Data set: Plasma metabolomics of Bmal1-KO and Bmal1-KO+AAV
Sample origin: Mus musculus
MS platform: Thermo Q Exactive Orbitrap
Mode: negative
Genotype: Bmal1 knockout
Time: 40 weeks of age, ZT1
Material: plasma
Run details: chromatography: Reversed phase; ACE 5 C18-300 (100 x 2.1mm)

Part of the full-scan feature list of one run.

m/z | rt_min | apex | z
227.997 | 7.42 | 3.4e5 | 1
324.072 | 7.42 | 3.8e5 | 1
242.013 | 7.43 | 3.6e5 | 1
153.019 | 7.43 | 5.9e5 | 1
239.997 | 7.44 | 3.6e5 | 1
226.070 | 7.45 | 3.0e5 | 1
99.045 | 7.46 | 4.7e5 | 1
167.032 | 7.46 | 1.1e5 | -
143.035 | 7.46 | 1.9e5 | -
267.051 | 7.47 | 2.1e5 | 1
311.074 | 7.47 | 1.3e5 | 1
179.035 | 7.47 | 1.0e5 | -
249.007 | 7.47 | 4.5e5 | 1
331.060 | 7.47 | 3.1e5 | 1
349.099 | 7.48 | 1.7e5 | 1
268.973 | 7.48 | 1.2e5 | -
128.035 | 7.48 | 2.6e5 | -
176.002 | 7.48 | 2.3e5 | -
241.119 | 7.48 | 9.0e4 | 1
248.056 | 7.49 | 1.3e5 | 1
228.088 | 7.49 | 2.6e5 | 1
261.007 | 7.49 | 1.4e5 | 1
336.072 | 7.50 | 4.4e5 | 1
276.054 | 7.50 | 9.2e4 | 1
187.061 | 7.50 | 8.8e4 | 1
162.023 | 7.50 | 8.6e4 | -
300.181 | 7.51 | 1.9e5 | 1
217.017 | 7.51 | 1.1e5 | 1
335.135 | 7.51 | 1.1e5 | 1
148.044 | 7.52 | 2.1e5 | -
204.981 | 7.52 | 1.0e5 | -
277.086 | 7.52 | 9.4e4 | 1
260.150 | 7.53 | 9.6e4 | 1
324.072 | 7.54 | 4.7e5 | 1
155.035 | 7.54 | 9.9e4 | -
201.038 | 7.54 | 8.6e4 | -
87.045 | 7.55 | 1.5e5 | -
144.103 | 7.55 | 1.1e5 | -
188.093 | 7.55 | 1.0e5 | 1
180.030 | 7.55 | 9.2e4 | 1
281.100 | 7.55 | 2.8e5 | 1
241.069 | 7.55 | 2.7e5 | 1
274.039 | 7.56 | 3.7e5 | 1
265.030 | 7.56 | 3.1e5 | -
187.014 | 7.56 | 2.2e5 | 1
368.154 | 7.56 | 4.3e5 | 1
433.122 | 7.56 | 1.3e5 | 1
259.013 | 7.56 | 1.3e5 | 1
203.082 | 7.56 | 1.1e5 | 1
308.077 | 7.57 | 2.8e5 | 1
275.103 | 7.57 | 1.4e5 | 1
214.033 | 7.57 | 1.2e5 | -
189.077 | 7.57 | 2.0e5 | 1
175.061 | 7.58 | 2.3e5 | 1
258.044 | 7.58 | 1.5e5 | 1
309.010 | 7.58 | 9.6e4 | 1
152.978 | 7.59 | 8.7e4 | -
320.966 | 7.59 | 2.0e5 | 1
299.070 | 7.59 | 1.9e5 | 1
341.124 | 7.59 | 1.6e5 | 1
305.033 | 7.60 | 2.5e5 | 1
221.093 | 7.60 | 1.3e5 | 1
189.113 | 7.60 | 1.0e5 | 1
258.007 | 7.60 | 9.6e4 | -
205.108 | 7.61 | 2.8e5 | 1
190.054 | 7.63 | 2.5e5 | 1
204.030 | 7.63 | 2.3e5 | 1
219.027 | 7.63 | 1.6e5 | 1
163.040 | 7.63 | 1.6e5 | -
385.090 | 7.64 | 4.9e5 | 1
317.025 | 7.64 | 3.7e5 | 1
239.009 | 7.64 | 2.2e5 | 1
293.078 | 7.64 | 2.1e5 | 1
293.064 | 7.64 | 2.0e5 | 1
135.045 | 7.64 | 1.3e5 | -
361.113 | 7.64 | 1.2e5 | 1
355.080 | 7.64 | 9.6e4 | 1
311.008 | 7.64 | 8.7e4 | -
266.028 | 7.64 | 1.8e5 | 1
230.103 | 7.64 | 8.5e4 | -
323.135 | 7.64 | 1.1e5 | -
350.976 | 7.65 | 1.4e5 | 1
343.066 | 7.65 | 1.5e5 | 1
227.103 | 7.66 | 1.7e5 | 1
123.045 | 7.66 | 1.0e5 | -
195.114 | 7.66 | 3.5e5 | 1
213.077 | 7.66 | 8.9e4 | -
189.113 | 7.67 | 1.3e5 | 1
224.999 | 7.67 | 8.9e4 | -
216.981 | 7.69 | 1.1e5 | 1
180.973 | 7.69 | 3.9e5 | 1
411.127 | 7.70 | 2.0e5 | 1
242.943 | 7.70 | 1.6e5 | -
208.062 | 7.70 | 1.2e5 | -
220.065 | 7.70 | 3.2e5 | 1
248.960 | 7.70 | 2.6e5 | -
231.931 | 7.70 | 9.1e4 | -
202.072 | 7.71 | 1.1e5 | 1
291.099 | 7.71 | 1.0e5 | 1
203.092 | 7.71 | 8.5e4 | 1
285.134 | 7.72 | 3.7e5 | 1
249.007 | 7.72 | 2.4e5 | 1
303.018 | 7.72 | 1.2e5 | 1
252.979 | 7.72 | 1.2e5 | 1
144.045 | 7.73 | 2.2e5 | -
199.059 | 7.75 | 3.9e5 | 1
290.064 | 7.75 | 2.7e5 | 1
215.997 | 7.75 | 2.2e5 | -
342.076 | 7.76 | 2.5e5 | 1
187.097 | 7.76 | 1.6e5 | -
215.032 | 7.76 | 1.2e5 | -
90.027 | 7.76 | 1.2e5 | -
256.080 | 7.76 | 9.6e4 | -
264.060 | 7.76 | 4.4e5 | 1
258.044 | 7.76 | 2.2e5 | -
234.080 | 7.76 | 1.5e5 | -
227.103 | 7.76 | 1.2e5 | -
251.067 | 7.76 | 9.1e4 | -
275.092 | 7.76 | 8.0e5 | 1
163.040 | 7.76 | 1.6e5 | -
336.059 | 7.76 | 1.4e5 | 1
501.163 | 7.76 | 1.2e5 | -
306.101 | 7.77 | 6.6e5 | 1
338.091 | 7.77 | 4.3e5 | 1
170.082 | 7.77 | 3.2e5 | -
451.166 | 7.77 | 2.0e5 | 1
186.077 | 7.77 | 1.6e5 | -
96.969 | 7.77 | 1.1e5 | -
664.281 | 7.77 | 9.6e4 | -
175.097 | 7.77 | 9.0e4 | -
206.407 | 7.77 | 8.9e4 | -
189.077 | 7.77 | 8.6e4 | -
302.089 | 7.77 | 8.5e4 | -
172.991 | 7.77 | 5.6e5 | 1
448.147 | 7.77 | 3.5e5 | 1
291.018 | 7.77 | 2.1e5 | -
282.989 | 7.77 | 1.8e5 | -
162.111 | 7.77 | 1.4e5 | -
202.780 | 7.77 | 1.3e5 | -
244.075 | 7.77 | 1.3e5 | -
205.792 | 7.77 | 1.1e5 | -
212.002 | 7.77 | 9.1e4 | -
272.059 | 7.77 | 3.4e5 | -
220.082 | 7.77 | 2.7e5 | 1
214.108 | 7.77 | 2.5e5 | -
246.992 | 7.77 | 2.2e5 | -
74.024 | 7.77 | 1.7e5 | -
228.087 | 7.77 | 1.6e5 | -
503.179 | 7.77 | 1.6e5 | -
116.928 | 7.77 | 1.4e5 | -
165.019 | 7.77 | 1.2e5 | -
276.095 | 7.77 | 1.0e5 | -
252.107 | 7.78 | 5.2e5 | 1
500.160 | 7.78 | 3.6e5 | -
217.061 | 7.78 | 3.3e5 | -
661.263 | 7.78 | 2.7e5 | 1
145.085 | 7.78 | 2.0e5 | -
225.077 | 7.78 | 1.8e5 | -
299.075 | 7.78 | 1.6e5 | -
219.077 | 7.78 | 1.5e5 | -
238.090 | 7.78 | 1.5e5 | -
247.028 | 7.78 | 1.4e5 | -
201.077 | 7.78 | 1.3e5 | -
154.063 | 7.78 | 9.6e4 | -
233.102 | 7.78 | 8.9e4 | -
249.088 | 7.78 | 6.1e5 | 1
230.013 | 7.78 | 5.6e5 | 1
494.144 | 7.78 | 1.4e5 | 1
75.030 | 7.78 | 1.4e5 | -
526.160 | 7.78 | 9.0e4 | -
124.007 | 7.78 | 1.2e5 | -
243.123 | 7.78 | 1.2e5 | -
262.127 | 7.78 | 1.0e5 | -
239.059 | 7.79 | 4.4e5 | -
242.077 | 7.79 | 3.2e5 | -
658.244 | 7.79 | 3.1e5 | 1
142.066 | 7.79 | 2.7e5 | -
405.144 | 7.79 | 2.0e5 | -
652.228 | 7.79 | 1.2e5 | 1
103.003 | 7.79 | 8.6e4 | -
74.024 | 7.79 | 2.1e5 | -
159.092 | 7.79 | 2.0e5 | -
241.057 | 7.79 | 1.7e5 | -
655.226 | 7.79 | 1.6e5 | -
187.061 | 7.79 | 1.2e5 | -
455.068 | 7.79 | 8.7e4 | -
186.056 | 7.79 | 8.6e4 | -
229.156 | 7.79 | 7.7e5 | 1
145.051 | 7.79 | 4.2e5 | -
284.125 | 7.79 | 2.3e5 | 1
235.072 | 7.79 | 1.5e5 | -
115.004 | 7.79 | 9.9e4 | -
80.974 | 7.79 | 8.9e4 | -
445.128 | 7.80 | 2.3e5 | -
373.077 | 7.80 | 2.3e5 | -
287.149 | 7.80 | 1.2e5 | -
129.019 | 7.80 | 1.1e5 | -
225.061 | 7.80 | 2.1e5 | -
491.124 | 7.80 | 1.1e5 | 1
351.166 | 7.80 | 9.2e4 | -
289.165 | 7.80 | 8.6e4 | -
383.145 | 7.80 | 1.2e5 | -
299.070 | 7.80 | 1.1e5 | -
311.124 | 7.80 | 9.3e4 | -
371.098 | 7.81 | 7.8e5 | 1
497.139 | 7.81 | 2.6e5 | -
161.082 | 7.81 | 2.3e5 | -
393.080 | 7.81 | 1.2e5 | -
287.044 | 7.81 | 1.1e5 | -
155.071 | 7.81 | 1.0e5 | -
261.041 | 7.81 | 6.1e5 | 1
227.997 | 7.81 | 5.3e5 | 1
117.019 | 7.81 | 4.7e5 | -
157.051 | 7.81 | 4.4e5 | 1
275.023 | 7.81 | 4.3e5 | -
113.061 | 7.81 | 3.7e5 | -
213.077 | 7.81 | 2.5e5 | 1
218.997 | 7.81 | 2.5e5 | 1
276.017 | 7.81 | 1.8e5 | -
215.092 | 7.81 | 1.5e5 | -
117.056 | 7.81 | 1.1e5 | -
217.072 | 7.81 | 8.5e4 | -
312.072 | 7.81 | 3.4e5 | 1
167.035 | 7.81 | 1.6e5 | -
324.072 | 7.81 | 1.4e5 | -
333.040 | 7.82 | 1.9e5 | 1
321.028 | 7.82 | 1.9e5 | 1
339.057 | 7.82 | 3.5e5 | 1
288.060 | 7.82 | 1.5e5 | -
337.150 | 7.82 | 1.3e5 | 1
326.088 | 7.82 | 3.6e5 | 1
372.093 | 7.82 | 1.9e5 | 1
173.082 | 7.82 | 1.1e5 | -
173.072 | 7.83 | 1.2e5 | -
201.038 | 7.84 | 1.3e5 | -
174.002 | 7.84 | 1.2e5 | -
369.082 | 7.85 | 3.7e5 | 1
337.054 | 7.85 | 2.2e5 | 1
224.999 | 7.85 | 1.1e5 | 1
188.035 | 7.86 | 7.2e5 | 1
144.045 | 7.86 | 1.3e5 | -
262.127 | 7.87 | 3.5e5 | 1
203.002 | 7.87 | 2.8e5 | 1
259.108 | 7.87 | 2.4e5 | 1
171.066 | 7.87 | 2.0e5 | 1
180.973 | 7.87 | 3.7e5 | -
270.008 | 7.87 | 9.9e4 | 1
127.040 | 7.88 | 2.2e5 | 1
343.994 | 7.88 | 1.1e5 | -
200.986 | 7.88 | 9.7e4 | -
138.056 | 7.89 | 3.9e5 | 1
182.046 | 7.89 | 1.1e5 | 1
222.078 | 7.89 | 9.3e4 | -
102.957 | 7.89 | 3.9e5 | -
190.928 | 7.89 | 3.8e5 | -
146.939 | 7.89 | 3.4e5 | -
215.033 | 7.89 | 2.2e5 | -
104.954 | 7.89 | 1.4e5 | -
307.093 | 7.89 | 1.4e5 | 1
162.839 | 7.89 | 9.3e4 | -
128.960 | 7.89 | 8.5e4 | -
180.899 | 7.89 | 8.5e4 | -
319.140 | 7.89 | 1.1e5 | 1
247.028 | 7.90 | 5.6e5 | 1
202.072 | 7.90 | 1.5e5 | -
408.090 | 7.91 | 1.6e5 | 1
152.978 | 7.91 | 8.9e4 | -
313.086 | 7.92 | 1.2e5 | 1
315.096 | 7.92 | 6.3e5 | 1
128.035 | 7.92 | 1.5e5 | 1
383.083 | 7.92 | 1.0e5 | 1
382.114 | 7.93 | 1.2e5 | 1
172.098 | 7.93 | 1.1e5 | 1
242.943 | 7.94 | 1.5e5 | -
387.166 | 7.95 | 1.8e5 | 1
305.033 | 7.95 | 9.0e4 | 1
326.088 | 7.95 | 4.6e5 | 1
248.960 | 7.95 | 2.6e5 | -
241.119 | 7.96 | 2.0e5 | 1
127.040 | 7.97 | 2.1e5 | -
320.075 | 7.97 | 9.0e4 | 1
245.012 | 7.97 | 1.4e5 | 1
391.124 | 7.98 | 2.3e5 | 1
433.114 | 7.99 | 2.9e5 | 1
285.132 | 8.00 | 4.8e5 | 1
267.046 | 8.00 | 3.3e5 | 1
243.085 | 8.00 | 2.1e5 | 1
189.030 | 8.00 | 2.0e5 | 1
216.049 | 8.00 | 1.9e5 | 1
356.098 | 8.00 | 1.1e5 | 1
311.135 | 8.00 | 1.1e5 | 1
85.065 | 8.00 | 8.5e4 | -
162.056 | 8.00 | 5.5e5 | 1
206.046 | 8.00 | 1.1e5 | -
180.030 | 8.01 | 4.0e5 | 1
211.061 | 8.01 | 1.2e5 | -
181.049 | 8.02 | 3.7e5 | 1
203.092 | 8.02 | 1.9e5 | 1
387.166 | 8.02 | 1.8e5 | 1
321.155 | 8.03 | 1.4e5 | 1
160.039 | 8.04 | 2.6e5 | -
388.088 | 8.04 | 1.6e5 | 1
426.042 | 8.04 | 1.3e5 | 1
215.092 | 8.04 | 1.3e5 | 1
175.025 | 8.04 | 1.2e5 | -
261.007 | 8.04 | 5.0e5 | 1
342.082 | 8.04 | 3.8e5 | 1
173.082 | 8.04 | 1.0e5 | -
239.103 | 8.05 | 2.3e5 | 1
755.384 | 8.05 | 4.2e5 | 1
171.066 | 8.05 | 2.2e5 | 1
201.038 | 8.05 | 1.1e5 | -
231.041 | 8.06 | 2.8e5 | 1
155.035 | 8.06 | 2.2e5 | 1
245.012 | 8.06 | 5.1e5 | 1
178.978 | 8.06 | 3.9e5 | -
158.082 | 8.07 | 4.6e5 | 1
260.023 | 8.07 | 3.5e5 | -
401.156 | 8.07 | 1.3e5 | 1
431.192 | 8.07 | 1.2e5 | 1
228.960 | 8.07 | 1.0e5 | -
150.983 | 8.07 | 9.9e4 | -
256.955 | 8.07 | 9.3e4 | -
157.012 | 8.07 | 4.5e5 | -
405.177 | 8.07 | 6.7e5 | 1
363.166 | 8.07 | 2.6e5 | 1
323.070 | 8.07 | 1.1e5 | 1
129.976 | 8.07 | 9.0e4 | -
387.128 | 8.07 | 8.6e4 | 1
230.997 | 8.08 | 4.8e5 | 1
233.012 | 8.08 | 9.5e4 | 1
259.072 | 8.08 | 1.0e5 | 1
218.997 | 8.09 | 5.6e5 | 1
359.098 | 8.09 | 5.0e5 | 1
274.033 | 8.10 | 1.1e5 | -
190.051 | 8.10 | 1.2e5 | 1
210.040 | 8.11 | 1.1e5 | 1
138.056 | 8.11 | 9.4e4 | -
303.018 | 8.11 | 3.4e5 | 1
285.171 | 8.11 | 1.1e5 | 1
236.009 | 8.12 | 5.2e5 | 1
308.008 | 8.12 | 2.2e5 | 1
358.113 | 8.12 | 2.0e5 | 1
382.013 | 8.12 | 9.6e4 | 1
314.025 | 8.12 | 6.0e5 | 1
201.113 | 8.12 | 4.5e5 | 1
357.109 | 8.12 | 4.1e5 | -
263.028 | 8.12 | 3.8e5 | 1
290.064 | 8.12 | 3.7e5 | 1
183.029 | 8.12 | 2.2e5 | 1
297.005 | 8.12 | 1.8e5 | 1
447.078 | 8.12 | 1.3e5 | 1
262.012 | 8.12 | 9.4e4 | 1
77.039 | 8.12 | 8.6e4 | -
270.008 | 8.13 | 8.9e4 | -
158.119 | 8.13 | 3.7e5 | 1
261.088 | 8.14 | 7.4e5 | 1
404.192 | 8.14 | 2.7e5 | 1
226.106 | 8.14 | 1.4e5 | -
263.104 | 8.14 | 1.4e5 | 1
387.166 | 8.14 | 7.2e5 | 1
261.134 | 8.14 | 1.2e5 | 1
455.068 | 8.15 | 2.0e5 | 1
132.868 | 8.15 | 9.9e4 | -
134.865 | 8.15 | 9.1e4 | -
157.050 | 8.16 | 2.1e5 | 1
443.167 | 8.16 | 1.7e5 | -
252.087 | 8.16 | 1.3e5 | 1
290.014 | 8.16 | 3.0e5 | -
92.983 | 8.16 | 1.1e5 | -
170.082 | 8.17 | 4.6e5 | 1
421.136 | 8.17 | 4.5e5 | 1
375.130 | 8.17 | 2.5e5 | 1
263.140 | 8.17 | 1.7e5 | 1
399.165 | 8.17 | 9.6e4 | 1
255.088 | 8.17 | 1.4e5 | 1
199.059 | 8.18 | 8.0e5 | 1
267.046 | 8.18 | 1.3e5 | 1
431.192 | 8.19 | 3.5e5 | 1
203.002 | 8.19 | 2.9e5 | 1
227.129 | 8.19 | 2.4e5 | 1
401.181 | 8.19 | 2.2e5 | 1
261.979 | 8.19 | 1.1e5 | 1
327.108 | 8.19 | 1.9e5 | 1
160.040 | 8.19 | 1.1e5 | -
383.098 | 8.20 | 1.3e5 | 1
273.091 | 8.21 | 6.0e5 | 1
334.982 | 8.22 | 1.9e5 | 1
376.064 | 8.22 | 2.4e5 | 1
415.160 | 8.22 | 1.5e5 | 1
203.129 | 8.23 | 1.0e5 | 1
130.087 | 8.23 | 8.5e4 | -
240.085 | 8.23 | 2.2e5 | -
151.040 | 8.24 | 2.2e5 | -
324.015 | 8.24 | 1.9e5 | 1
243.080 | 8.24 | 1.7e5 | 1
219.028 | 8.24 | 8.5e4 | -
347.977 | 8.24 | 6.7e5 | 1
296.979 | 8.24 | 2.7e5 | -
241.119 | 8.24 | 2.2e5 | 1
